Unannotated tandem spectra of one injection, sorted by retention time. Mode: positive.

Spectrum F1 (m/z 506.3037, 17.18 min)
m/z (Th)	RA
69.0692	12.0
95.0864	9.8
97.0624	9.4
109.0974	6.6
115.0772	10.4
191.0723	10.2
205.0861	49.0
206.0885	9.0
215.1009	11.7
219.1077	12.3
227.1503	10.1
229.1237	7.5
241.1245	9.9
241.1530	11.2
255.1689	10.5
271.2096	9.6
279.1743	10.5
287.1616	6.4
297.1845	100.0
298.1818	22.4
315.1941	36.8
357.2040	79.5
358.2111	21.8
375.2191	53.8
376.2334	10.4
411.2516	21.5
412.2793	8.6
471.2757	13.1

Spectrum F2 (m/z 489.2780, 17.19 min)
m/z (Th)	RA
69.0717	4.5
97.0669	6.4
115.0772	22.6
161.0949	10.4
189.0914	7.5
191.0708	13.3
203.0659	6.0
205.0853	37.4
206.0870	10.8
215.1078	7.7
227.1393	23.5
228.1427	5.3
229.1215	9.1
231.1019	5.8
241.1231	12.5
241.1572	15.5
255.1483	8.2
259.1320	6.9
269.1898	7.0
297.1849	100.0
298.1849	21.8
315.1973	20.0
316.1975	5.8
357.2051	28.9
358.2138	7.4
375.2182	23.6
376.2228	6.1
411.2437	4.6

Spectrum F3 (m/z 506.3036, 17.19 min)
m/z (Th)	RA
69.0691	8.5
115.0752	15.3
191.0711	10.2
205.0866	44.6
206.0878	6.2
215.1073	8.5
227.1419	9.6
229.1262	9.6
231.0966	5.6
241.1218	11.6
241.1520	10.9
241.1972	7.5
245.1156	7.4
255.1747	9.5
283.1318	6.1
297.1855	100.0
298.1917	19.2
315.1920	22.6
316.1889	12.7
357.2069	55.8
358.2072	19.6
375.2179	50.7
376.2189	11.8
393.2352	8.0
394.2639	6.4
411.2497	14.0
453.2551	6.8
471.2757	13.4

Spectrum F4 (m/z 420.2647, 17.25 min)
m/z (Th)	RA
67.0609	3.6
69.0726	7.5
95.0859	14.8
145.0692	4.1
159.0836	4.6
171.0779	8.2
173.0956	20.1
175.1110	51.8
176.1131	15.0
185.0956	34.8
186.0941	11.6
189.1329	4.4
199.1082	6.5
201.1286	15.1
213.1293	30.3
214.1341	6.0
215.1511	3.9
227.1436	100.0
228.1481	12.6
241.1575	4.2
255.1686	5.2
283.2063	40.3
283.3117	5.3
284.2071	7.7

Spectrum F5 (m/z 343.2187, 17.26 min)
m/z (Th)	RA
69.0671	5.1
95.0835	21.0
159.0832	11.4
160.1163	5.7
161.1006	6.6
171.0873	18.2
172.0854	9.6
173.0966	34.1
174.0974	13.7
175.1113	100.0
176.1144	11.2
185.0964	42.6
186.1012	8.6
187.1108	9.2
199.1123	21.7
201.1275	12.2
213.1275	50.1
215.1426	12.9
227.1432	95.0
228.1471	17.7
241.1595	12.6
283.2099	42.2
284.2142	5.9

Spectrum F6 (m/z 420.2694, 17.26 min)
m/z (Th)	RA
69.0707	4.1
95.0830	19.5
96.0880	3.6
147.0783	3.1
158.0970	2.8
159.0738	4.3
161.0934	3.4
171.0791	9.0
173.0960	10.0
174.0979	3.0
175.1131	49.3
176.1198	8.9
185.0959	22.9
186.0971	2.6
187.1110	3.2
199.1183	5.6
201.1208	4.0
201.1486	5.6
213.1281	28.9
214.1306	4.6
215.1428	3.8
227.1414	100.0
228.1487	13.9
229.1536	2.6
241.1641	4.9
283.2059	47.2
284.2080	10.2
347.3003	2.8

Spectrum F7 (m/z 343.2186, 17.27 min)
m/z (Th)	RA
67.0519	7.5
69.0700	13.2
83.0860	4.8
95.0845	33.7
109.1028	5.6
147.0758	7.0
159.0818	5.3
161.0971	9.9
171.0808	20.2
172.0866	7.0
173.0950	44.8
174.0996	4.5
175.1131	90.3
176.1151	13.7
185.0963	59.5
186.1014	12.2
187.1075	9.8
198.0993	4.8
199.1117	22.5
201.1276	21.7
213.1261	38.6
214.1315	11.9
227.1442	100.0
228.1414	18.9
229.1502	5.0
241.1625	4.8
283.2077	38.6
284.2096	12.8

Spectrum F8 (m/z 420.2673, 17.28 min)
m/z (Th)	RA
67.0545	3.4
69.0695	6.3
81.0716	4.1
83.0831	4.1
95.0851	18.8
96.0877	2.9
109.0994	4.8
161.0936	4.2
171.0814	5.6
173.0965	16.8
173.1366	3.3
174.1064	2.9
175.1113	53.5
176.1133	7.8
185.0951	33.7
187.1090	6.2
189.1296	2.5
199.1087	8.1
201.1289	13.5
213.1280	35.8
214.1312	7.3
215.1384	4.2
227.1430	100.0
228.1468	20.6
229.1603	3.3
241.1653	5.0
283.2039	49.5
284.2098	9.6

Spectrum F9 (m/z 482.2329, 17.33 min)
m/z (Th)	RA
113.0613	5.3
133.1029	5.4
163.0398	15.9
163.0808	5.7
205.1037	5.9
237.0788	7.0
271.0911	7.1
301.1736	5.8
313.1781	6.8
327.1666	29.0
328.1812	9.5
345.1696	13.2
347.1866	5.9
369.1829	14.5
387.1786	100.0
387.3042	6.9
388.1860	27.5
388.2339	11.8
389.1748	11.4
405.2005	7.6

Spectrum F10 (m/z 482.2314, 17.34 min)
m/z (Th)	RA
115.0824	5.1
163.0374	17.4
193.1210	5.0
219.0779	4.5
219.1864	4.5
231.1654	4.7
236.2417	4.6
237.0717	7.0
301.1849	7.6
307.7575	4.7
327.1570	41.9
328.1601	7.4
345.1721	15.0
346.1799	7.6
347.1844	4.5
369.1627	10.2
387.1798	100.0
388.1819	29.4
389.2061	7.0
429.2062	4.6
444.2627	4.3

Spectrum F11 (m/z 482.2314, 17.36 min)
m/z (Th)	RA
163.0383	14.2
164.0733	4.5
187.0741	3.6
215.1363	4.5
217.0775	4.8
217.2274	4.1
231.1038	4.2
271.0969	3.8
301.1799	6.2
309.1402	5.8
310.1335	4.4
314.1954	4.0
327.1583	33.1
328.1656	4.9
345.1744	26.2
346.1676	6.6
370.1724	6.1
387.1781	100.0
388.1817	22.0
389.2097	5.9
405.1986	10.4

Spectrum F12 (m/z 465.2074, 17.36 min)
m/z (Th)	RA
109.1018	5.3
131.0472	13.8
147.0791	8.1
219.1051	4.7
223.0803	5.1
231.0651	7.6
233.1090	4.7
237.0805	7.6
243.0671	6.3
309.1563	5.6
327.1606	61.6
327.3566	4.6
328.1712	10.5
329.1797	4.7
345.1635	23.5
346.1678	6.9
349.1642	6.5
369.1726	15.7
387.1801	100.0
388.1820	23.5
389.1945	5.7
405.2041	7.8
428.9895	7.3

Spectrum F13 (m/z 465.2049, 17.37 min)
m/z (Th)	RA
131.0578	10.2
177.0510	11.5
220.1097	5.9
221.1347	6.3
231.0618	6.8
237.0774	5.8
243.1212	6.2
253.1385	6.7
309.1481	10.3
319.1911	6.9
327.1559	79.1
328.1590	27.6
328.2339	9.0
335.1285	7.5
345.1618	29.7
346.1633	12.0
369.1679	23.6
370.1697	5.5
387.1819	100.0
388.1905	24.7
405.1836	5.5
405.2338	7.3

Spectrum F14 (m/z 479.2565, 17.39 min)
m/z (Th)	RA
89.0556	6.0
109.0982	6.6
163.0404	11.4
203.0709	7.5
203.0993	9.7
205.0890	5.9
221.0826	28.5
237.0738	7.6
257.1126	11.1
279.1197	6.2
313.1853	37.3
314.1874	6.6
327.1624	23.4
329.1724	8.6
331.1910	16.5
332.2618	6.7
345.1691	17.9
369.1591	12.9
373.2077	19.9
387.1788	100.0
391.2134	9.1
392.2020	9.0
401.2293	23.0
402.2297	6.5
442.3027	6.8
443.2277	10.7
459.2434	6.3
461.2422	6.0

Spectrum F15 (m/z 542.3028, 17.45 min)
m/z (Th)	RA
105.0684	22.6
131.0446	6.1
133.0655	6.5
163.0353	7.0
177.0523	6.0
191.0653	14.9
205.0869	25.0
215.1103	6.4
229.1254	7.1
231.0998	8.1
241.1434	16.0
255.1697	8.7
297.1859	96.2
298.1928	22.2
315.1922	39.6
316.2139	6.1
329.1607	8.4
357.2080	100.0
358.2069	29.3
375.2128	80.4
376.2175	16.3
447.2508	7.8
507.2763	33.6
508.2704	11.3
525.2581	25.8
525.3918	7.0
526.2374	11.8
526.2893	6.9

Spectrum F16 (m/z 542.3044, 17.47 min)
m/z (Th)	RA
105.0686	21.7
133.0637	15.6
177.0534	6.6
205.0832	18.2
206.0892	6.1
231.0944	6.8
241.1152	7.0
241.1499	8.5
255.1680	16.0
259.1364	7.3
279.1759	6.2
297.1848	100.0
298.1846	19.0
303.2063	8.5
315.1948	36.7
316.1939	7.3
329.1743	6.2
357.2055	80.3
358.2056	37.5
359.2114	8.4
375.2160	60.0
376.2153	18.3
429.2444	8.5
465.2704	7.8
507.2722	22.3
508.2708	12.8
525.2433	37.3
526.2621	10.9

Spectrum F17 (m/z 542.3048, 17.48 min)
m/z (Th)	RA
105.0708	21.0
133.0644	10.3
177.0524	7.5
191.0674	8.2
205.0906	34.9
223.0580	9.2
227.1417	7.7
229.1242	7.8
241.1191	10.4
241.1697	7.9
255.1429	9.1
255.1778	7.5
269.1894	8.0
279.1689	9.1
297.1851	96.0
298.1800	27.2
315.1941	46.2
316.1999	17.2
357.2075	94.6
358.2140	32.6
375.2131	100.0
376.2201	14.7
447.2451	11.0
507.2680	36.5
508.2641	19.2
523.2283	11.0
525.2451	43.0
526.2714	11.2

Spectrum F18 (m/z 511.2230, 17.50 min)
m/z (Th)	RA
91.0527	5.5
104.1144	9.2
110.1113	4.5
147.0441	100.0
148.0443	13.1
165.0504	6.7
184.0767	17.6
329.1715	16.2
365.0964	5.2
412.1815	4.7
493.2204	65.2
494.2205	31.4
494.3238	9.1
495.2347	9.6

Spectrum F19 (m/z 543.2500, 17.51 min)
m/z (Th)	RA
105.0695	15.8
137.0576	11.3
177.0513	15.4
179.0711	11.8
205.0840	11.2
206.0829	6.6
223.0626	19.0
231.0968	7.9
241.1562	6.4
255.1663	10.4
256.1719	6.4
297.1853	41.2
298.1825	11.1
303.1907	16.9
315.1904	15.8
329.1763	13.4
347.1747	7.1
357.2106	43.9
358.2048	8.8
375.2147	37.4
376.2192	11.9
379.1236	16.3
447.2534	7.4
507.2622	25.4
524.2607	10.4
525.2463	100.0
526.2546	37.4
527.2577	10.6

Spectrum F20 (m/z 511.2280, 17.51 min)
m/z (Th)	RA
104.1033	3.2
119.0807	3.9
147.0436	100.0
148.0446	13.1
165.0520	6.5
184.0766	10.9
315.2036	3.1
327.1660	3.1
329.1683	6.9
347.1794	4.6
365.0990	7.0
473.1757	3.0
492.2095	5.1
493.2226	79.3
494.2339	18.5
495.2236	6.3
511.2349	4.5

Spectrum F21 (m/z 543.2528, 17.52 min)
m/z (Th)	RA
105.0683	5.7
137.0622	7.0
177.0536	8.3
178.0496	5.1
179.0724	8.5
203.0837	5.0
205.0803	16.7
219.1185	4.7
223.0588	8.3
297.1829	26.5
297.2406	6.6
298.1865	10.9
303.1978	11.8
315.1968	12.4
329.1725	17.5
329.2145	7.2
347.1903	6.9
357.2065	26.3
375.2153	19.8
376.2115	6.1
377.2248	5.1
379.1179	20.7
507.2610	15.1
508.2441	10.3
525.2466	100.0
526.2510	42.0
526.3391	19.6
527.2358	9.8

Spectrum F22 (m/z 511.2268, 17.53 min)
m/z (Th)	RA
104.1063	7.6
131.0455	5.2
147.0439	100.0
148.0467	11.0
149.0521	3.0
165.0509	4.2
184.0770	6.7
329.1705	8.4
347.2001	3.4
365.1000	4.8
457.2070	2.9
492.2061	4.9
493.2143	70.6
493.4273	3.5
494.2266	21.7
495.2377	6.7
511.2268	3.4

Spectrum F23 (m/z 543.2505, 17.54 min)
m/z (Th)	RA
177.0535	9.2
178.0542	5.9
179.0735	5.1
205.0744	9.2
223.0544	7.0
223.0987	6.3
241.1201	3.8
255.1611	4.3
271.2289	3.4
297.1887	7.4
303.1909	5.8
329.1746	6.5
347.2006	6.7
357.2040	10.7
358.2029	5.5
375.2194	11.5
375.2699	4.7
376.2083	4.9
379.1166	11.6
387.1903	3.9
473.5579	3.9
507.2445	6.2
523.2428	4.0
523.2914	4.3
524.2411	5.0
525.2485	100.0
526.2551	35.1
527.2615	5.7

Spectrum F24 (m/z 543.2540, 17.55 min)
m/z (Th)	RA
105.0755	3.5
137.0597	8.3
163.0407	3.8
177.0550	10.8
178.0558	4.3
179.0679	4.6
205.0509	4.7
205.0893	4.6
223.0570	6.8
297.1929	5.9
298.1828	4.2
303.1936	9.5
315.2014	5.1
316.2093	3.5
329.1714	12.7
330.1688	4.0
347.1861	9.2
357.2057	10.6
375.2186	11.8
379.1176	7.4
380.0966	3.5
507.2400	9.4
523.2330	5.7
524.2506	4.2
525.2452	100.0
526.2515	30.1
526.3387	8.3
527.2596	8.5

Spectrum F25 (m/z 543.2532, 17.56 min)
m/z (Th)	RA
133.0685	7.9
177.0536	19.0
177.0858	5.6
179.0657	7.5
205.0532	8.3
207.0813	9.5
223.0548	21.6
280.2026	5.3
297.1810	17.0
303.1951	20.4
315.1946	10.4
329.1815	24.0
331.1791	5.6
347.1893	8.0
357.2110	19.4
357.2621	6.1
375.2131	9.8
379.1240	9.1
489.2255	9.1
507.2234	19.7
507.2702	14.9
508.2300	5.7
523.2284	6.5
524.2570	11.5
525.2446	100.0
525.4391	5.9
526.2405	32.3
527.2418	8.9

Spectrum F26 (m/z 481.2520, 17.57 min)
m/z (Th)	RA
59.0459	6.4
83.0803	4.7
93.0684	4.1
109.1002	5.7
135.0784	9.4
163.0388	100.0
164.0458	9.5
165.0726	4.2
231.0880	6.2
301.1817	6.7
302.1905	4.5
314.2163	4.5
327.1588	27.8
345.1683	4.3
369.1752	4.0
387.1772	35.3
388.1837	8.4

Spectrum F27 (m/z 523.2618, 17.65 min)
m/z (Th)	RA
103.0535	6.5
131.0486	100.0
132.0528	17.8
184.0728	3.3
191.0686	3.2
205.0896	2.7
215.1072	2.5
297.1867	12.3
298.1925	2.8
315.1993	4.1
332.2267	3.9
357.2015	5.0
471.2693	3.0

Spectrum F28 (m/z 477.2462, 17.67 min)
m/z (Th)	RA
131.0484	4.9
217.0837	6.0
315.1876	6.9
329.1814	13.6
347.1848	82.1
348.1884	10.8
442.2207	5.1
459.2390	100.0
460.2405	32.6
461.2406	7.9

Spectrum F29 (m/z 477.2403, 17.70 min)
m/z (Th)	RA
69.0844	2.7
113.0598	2.6
131.0657	5.3
149.1535	2.7
163.0304	3.2
181.0612	3.0
219.0665	5.0
237.0681	4.3
243.1407	4.0
313.1773	2.4
329.1644	7.2
330.1927	5.9
347.1826	52.5
347.2747	6.3
348.1849	9.1
423.3210	2.7
457.2429	2.8
459.2393	100.0
460.2429	30.6
461.2472	5.6

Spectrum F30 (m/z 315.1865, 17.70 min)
m/z (Th)	RA
67.0556	14.4
81.0675	11.7
83.0111	2.7
109.1019	100.0
110.1047	9.9
189.0913	6.3
207.0982	19.0
231.1015	4.9
232.1589	2.0
245.1192	2.5
297.1863	2.3

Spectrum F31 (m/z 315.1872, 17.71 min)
m/z (Th)	RA
67.0533	14.4
79.0574	2.1
81.0686	7.2
109.1010	100.0
110.1032	8.0
189.0910	4.5
207.1039	14.8
208.1103	2.7
229.1182	2.6
231.1019	5.8
245.1187	4.0

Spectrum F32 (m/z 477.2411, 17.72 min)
m/z (Th)	RA
113.0581	3.2
131.0726	4.6
219.0651	5.6
329.1736	14.3
347.1883	56.6
348.1834	16.1
349.2219	2.0
376.2471	2.2
457.2143	2.2
458.2217	2.2
459.2362	100.0
460.2391	38.3
461.2308	3.9
475.2684	2.0

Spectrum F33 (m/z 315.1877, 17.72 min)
m/z (Th)	RA
67.0539	19.6
69.0709	2.2
81.0676	5.4
109.1009	100.0
110.1045	5.9
161.0965	2.5
189.0918	5.6
207.1012	13.1
208.1064	2.3
231.1014	4.7
245.1160	2.7

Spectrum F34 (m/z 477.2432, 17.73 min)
m/z (Th)	RA
109.1000	2.6
131.0672	3.8
217.1041	2.1
219.0661	4.8
237.0756	2.3
329.1754	7.5
330.1795	2.1
347.1874	53.1
348.1877	13.3
349.1909	2.9
403.2424	2.5
458.2184	2.1
459.2355	100.0
460.2417	29.6
461.2340	2.8

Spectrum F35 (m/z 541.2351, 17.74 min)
m/z (Th)	RA
103.0515	3.5
104.0737	2.3
131.0502	100.0
132.0517	9.8
133.0538	3.8
145.0299	8.1
177.0552	91.8
178.0602	11.6
191.0691	2.9
195.1142	3.7
203.0375	3.9
205.0881	3.5
222.0400	2.2
297.1831	11.5
303.1982	2.7
315.1902	2.7
329.1717	5.5
347.1814	4.8
357.2118	9.2
374.2080	2.3
375.2063	2.5
395.1134	5.0
396.1009	2.9
445.2461	3.3
505.2935	3.6
523.2308	43.9
524.2432	21.6
525.2411	3.6

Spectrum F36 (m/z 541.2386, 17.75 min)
m/z (Th)	RA
103.0550	2.7
131.0491	55.6
132.0544	4.4
145.0279	4.3
177.0539	100.0
178.0601	9.0
195.0587	2.8
297.1910	4.4
297.2587	2.2
313.1708	2.3
317.1145	2.0
329.1758	4.7
335.1359	2.1
347.1845	2.5
395.1132	7.0
505.2285	2.4
523.2346	46.8
524.2418	16.1
525.2520	2.5
541.2423	2.9

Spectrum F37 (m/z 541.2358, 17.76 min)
m/z (Th)	RA
131.0483	34.6
132.0527	3.2
145.0299	3.9
177.0555	100.0
178.0558	12.6
195.0670	2.2
297.1818	4.2
329.1741	8.9
347.1873	5.1
357.2180	5.6
395.1104	8.7
395.1616	2.3
396.1154	2.9
505.2454	2.3
521.2109	2.2
523.2317	45.2
524.2350	22.5
525.2147	4.0
525.2750	3.9

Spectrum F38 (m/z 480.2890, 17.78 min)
m/z (Th)	RA
67.0595	2.6
85.0682	2.5
109.0970	9.3
131.0471	3.1
163.0391	7.7
189.1400	3.0
191.0650	3.7
193.0854	12.0
193.1714	2.3
194.1212	2.4
217.0907	3.2
245.1037	2.6
246.1180	2.3
283.1607	3.2
284.1622	2.8
301.1823	18.7
302.1803	9.7
330.2940	2.4
348.1866	7.1
348.2372	3.4
349.1970	4.6
387.1806	2.7
403.2495	100.0
404.2505	30.7
405.2469	6.8
460.2399	16.0
461.2434	7.9
462.2558	2.7

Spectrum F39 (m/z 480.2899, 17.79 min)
m/z (Th)	RA
69.0728	3.5
85.0609	2.9
109.1014	10.2
163.0375	8.4
193.0830	9.7
205.0876	2.4
217.0934	2.1
219.1039	3.3
231.1039	6.7
283.1674	3.7
301.1787	22.3
302.1786	5.9
303.2100	2.7
319.1830	4.6
348.2001	6.2
349.1979	2.7
387.1967	3.1
403.2483	100.0
404.2491	30.1
405.2507	4.7
460.2443	8.5
461.2367	5.2

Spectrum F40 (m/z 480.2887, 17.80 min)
m/z (Th)	RA
85.0639	3.6
109.1014	6.3
110.1032	2.2
131.0511	2.1
163.0390	6.6
179.0687	2.8
193.0848	15.5
194.1024	2.6
197.1032	2.3
207.0929	2.2
217.1287	2.1
231.0969	5.7
233.1306	2.8
245.1190	2.9
283.1702	3.9
301.1795	23.9
302.1820	3.9
313.1711	2.4
319.1893	7.4
348.1864	2.9
387.1770	2.8
403.2485	100.0
404.2464	26.4
405.2495	3.6
460.2309	5.9
461.2346	3.6

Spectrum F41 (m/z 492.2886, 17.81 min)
m/z (Th)	RA
83.0471	4.8
109.1024	41.0
115.0764	13.4
185.1238	5.0
187.1649	5.8
188.1760	4.4
193.0844	39.3
194.1068	4.1
199.1071	4.7
205.0815	8.2
216.1132	4.1
217.0921	10.9
218.0948	4.1
231.0947	6.3
246.1198	4.5
283.1686	8.4
301.1805	86.9
302.1808	24.0
302.2484	5.7
303.1975	4.2
319.1923	4.3
347.1788	12.7
361.1892	4.2
415.2534	100.0
415.4044	8.3
416.2596	22.5
417.2520	5.8
459.2417	56.4

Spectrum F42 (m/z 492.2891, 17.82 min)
m/z (Th)	RA
67.0570	5.4
83.0483	4.4
97.0620	6.8
109.1001	44.5
115.0743	25.2
193.0813	35.6
194.0887	13.0
205.0867	4.4
217.0902	8.0
218.1309	5.6
219.1150	4.7
227.1204	3.6
228.1155	4.5
231.1029	5.7
245.1168	3.3
283.1699	10.7
284.1678	4.2
301.1795	76.0
302.1806	23.9
311.1541	3.2
319.1926	7.5
347.1852	8.3
415.0344	3.3
415.2488	100.0
416.2535	33.2
417.2508	10.7
459.2369	42.1
460.2414	6.6

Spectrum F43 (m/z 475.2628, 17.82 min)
m/z (Th)	RA
67.0519	4.7
69.0667	5.8
109.1005	52.6
115.0740	10.6
177.0558	6.5
193.0879	50.6
194.0844	4.6
197.1349	5.1
205.0915	6.5
215.1083	5.3
217.0889	5.7
218.1304	6.7
219.0980	5.8
245.1245	5.8
301.1805	50.2
302.1826	9.9
303.1855	6.9
319.1870	4.9
329.1945	6.7
347.1855	48.3
348.1890	11.6
361.1530	4.6
415.2405	24.4
416.3441	4.6
457.2208	5.7
459.2394	100.0
459.3138	17.7
460.2343	14.2

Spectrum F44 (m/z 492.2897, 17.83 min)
m/z (Th)	RA
67.0522	4.5
69.0692	3.7
97.0624	4.8
109.1008	36.4
110.1055	4.5
115.0751	20.1
115.1034	3.8
175.1145	3.5
191.0756	3.6
193.0853	54.0
194.0906	10.9
203.0574	5.0
217.0838	7.5
218.0931	4.4
231.1000	6.8
233.1358	3.7
245.1209	6.8
246.1195	5.4
255.1730	4.7
283.1691	10.0
301.1817	83.2
302.1818	19.5
303.1953	5.1
415.2493	100.0
415.3354	10.2
416.2516	32.7
417.2649	5.5
459.2377	17.3

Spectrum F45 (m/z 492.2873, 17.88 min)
m/z (Th)	RA
67.0518	7.6
83.0477	10.7
83.0671	5.6
84.0515	5.1
97.0674	12.6
109.1017	55.8
115.0744	19.9
116.0722	5.8
118.0931	5.5
191.1060	8.6
193.0872	52.7
194.0869	10.8
203.0684	5.7
205.0893	6.6
217.0877	9.2
283.1766	8.0
301.1796	100.0
302.1843	26.8
303.1908	12.0
313.1797	6.1
319.1977	7.0
413.2198	5.8
415.2474	96.8
415.4032	7.6
415.4547	5.2
416.2556	35.2
417.2685	7.0
459.2346	10.1

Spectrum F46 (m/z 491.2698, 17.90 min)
m/z (Th)	RA
83.0496	36.1
85.0636	6.7
109.1006	49.4
115.0746	8.6
191.0650	6.1
193.0858	51.7
205.0862	6.9
217.0858	13.7
218.1131	6.1
221.0754	8.0
231.0936	8.2
233.1292	6.4
241.1233	6.6
245.1121	8.9
247.0971	6.1
284.1713	7.4
297.1872	8.1
301.1819	60.5
302.1799	15.8
313.2276	6.0
357.1975	7.1
375.2177	6.6
377.1364	6.2
413.2340	12.3
415.2498	100.0
415.3895	6.2
416.2533	20.1
459.2307	14.6

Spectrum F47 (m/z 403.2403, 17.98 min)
m/z (Th)	RA
67.0537	13.9
69.0679	10.4
81.0694	14.4
85.0645	26.2
103.0746	13.8
109.1008	61.2
110.1044	9.1
147.0825	7.9
175.0728	12.4
177.0884	9.1
193.0859	100.0
194.0881	9.1
201.0893	6.9
203.1101	7.6
205.0850	9.6
217.0875	29.1
218.0917	8.2
219.0941	8.4
231.0988	26.8
233.1139	13.3
245.1240	10.7
273.1865	9.1
283.1725	10.4
301.1795	39.4
301.2465	7.4
302.1844	12.8
319.2246	9.5
403.2449	49.4

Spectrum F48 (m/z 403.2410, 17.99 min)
m/z (Th)	RA
67.0562	17.1
85.0638	24.6
103.0770	16.8
109.1019	53.9
173.0580	9.5
175.0717	14.9
175.1148	5.6
179.0762	5.2
191.0687	11.7
192.0743	6.2
193.0852	100.0
194.0866	13.2
201.1067	7.3
203.1087	9.0
205.0849	6.8
215.1368	5.4
217.0857	26.5
218.0896	7.3
219.1023	6.3
227.1779	7.7
231.1031	18.0
259.1354	7.3
273.1877	6.4
283.1765	5.2
301.1845	37.3
302.1831	16.4
319.1842	11.3
403.2458	41.5

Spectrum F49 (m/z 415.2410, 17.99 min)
m/z (Th)	RA
67.0541	17.3
69.0700	29.5
81.0679	12.0
95.0481	8.4
97.0660	21.8
109.1011	79.9
115.0748	28.3
175.0745	11.5
189.0943	10.2
191.0680	12.2
193.0851	100.0
194.0874	17.1
203.0678	9.8
205.0867	15.3
217.0832	42.7
217.1236	16.2
218.0939	16.2
219.0938	9.6
227.1081	6.4
227.1765	8.7
231.0996	39.5
232.1059	6.5
239.1385	6.3
245.1184	8.6
301.1775	96.0
302.1878	22.4
319.1923	12.0
415.2448	32.4

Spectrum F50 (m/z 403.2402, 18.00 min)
m/z (Th)	RA
67.0537	18.4
81.0691	8.1
85.0670	18.7
103.0782	7.9
109.1009	69.7
110.1059	5.9
173.0621	6.2
175.0747	13.9
179.0719	5.4
187.0780	7.4
191.0697	13.5
193.0862	100.0
194.0919	13.5
203.0676	6.2
203.1095	7.1
205.0873	12.1
217.0867	35.1
219.1039	10.5
227.1094	7.8
231.1008	26.7
233.1170	5.5
245.1190	16.4
255.1722	5.2
273.1788	5.7
283.1701	8.4
301.1789	68.8
302.1814	12.0
319.1870	17.3

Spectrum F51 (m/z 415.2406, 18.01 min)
m/z (Th)	RA
67.0530	25.8
69.0693	33.2
95.0844	10.7
97.0637	27.6
109.1007	89.3
115.0761	28.0
145.0621	8.4
173.0597	12.4
175.0734	15.7
177.0961	7.7
191.0694	16.1
193.0848	93.1
194.0868	13.9
203.0689	7.9
203.1060	12.1
205.0855	16.3
217.0865	43.8
218.0913	10.9
219.0999	8.4
227.1086	11.2
227.1759	10.7
231.1016	43.8
245.1154	18.4
255.1805	8.3
283.1733	12.4
301.1803	100.0
302.1843	26.8
319.1934	11.7

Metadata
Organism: Eremophila scaberula
Acquired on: micrOTOF-Q II
Study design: Leaf extracts of 291 species and subspecies of the plant tribe Myoporeae, mainly Eremophila, were profiled by untargeted LC-MS/MS to build a molecular network of chemical diversity. Samples are grouped by phylogenetic clade, leaf traits, pollination, distribution and traditional use. Pooled QC samples are included.
Preparation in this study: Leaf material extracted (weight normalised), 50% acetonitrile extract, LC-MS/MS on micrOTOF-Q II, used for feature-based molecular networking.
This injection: setting: southwestern temperate; material: leaf extract; phylogenetic clade: h14
Dataset: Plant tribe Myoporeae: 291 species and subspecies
